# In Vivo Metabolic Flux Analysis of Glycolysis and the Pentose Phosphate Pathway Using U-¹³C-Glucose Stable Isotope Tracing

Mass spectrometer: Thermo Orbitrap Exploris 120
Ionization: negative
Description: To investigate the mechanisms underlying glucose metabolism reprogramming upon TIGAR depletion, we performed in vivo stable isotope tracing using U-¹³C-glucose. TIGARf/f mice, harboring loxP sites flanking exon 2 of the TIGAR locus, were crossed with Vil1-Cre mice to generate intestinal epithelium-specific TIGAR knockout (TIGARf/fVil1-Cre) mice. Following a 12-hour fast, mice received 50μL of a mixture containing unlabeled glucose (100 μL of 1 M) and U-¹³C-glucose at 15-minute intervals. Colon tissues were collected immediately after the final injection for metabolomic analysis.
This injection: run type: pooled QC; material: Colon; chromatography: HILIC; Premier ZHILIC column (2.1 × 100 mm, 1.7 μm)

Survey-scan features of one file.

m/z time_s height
640.9582 342 1.8e5
622.9941 342 1.7e5
485.0467 342 6.6e4
583.6914 342 4.9e4
604.0374 342 3.6e4
495.8984 343 3.1e5
438.9809 343 2.6e5
829.1104 343 1.6e5
460.9634 343 1.6e5
549.0525 343 1.3e5
857.1733 343 6.2e4
481.6591 343 5.4e4
469.7991 343 1.6e5
547.1206 343 1.2e5
803.0117 343 1.1e5
837.9482 343 1.1e5
601.7135 343 1.1e5
935.9247 343 1.1e5
416.0261 343 1.1e5
412.8684 343 1.0e5
964.3246 343 8.0e4
739.9707 343 7.1e4
705.0346 343 7.0e4
818.9851 343 6.9e4
450.1725 343 6.5e4
582.7521 343 3.9e4
481.8829 343 3.8e4
879.0063 344 3.2e5
448.8142 344 2.4e5
976.9830 344 1.6e5
448.9108 344 1.5e5
618.0844 344 1.4e5
610.7989 344 1.3e5
544.7963 344 1.2e5
902.9510 344 1.1e5
667.7166 344 1.1e5
436.8272 344 1.0e5
579.8594 344 9.9e4
567.7771 344 8.8e4
468.8018 344 8.7e4
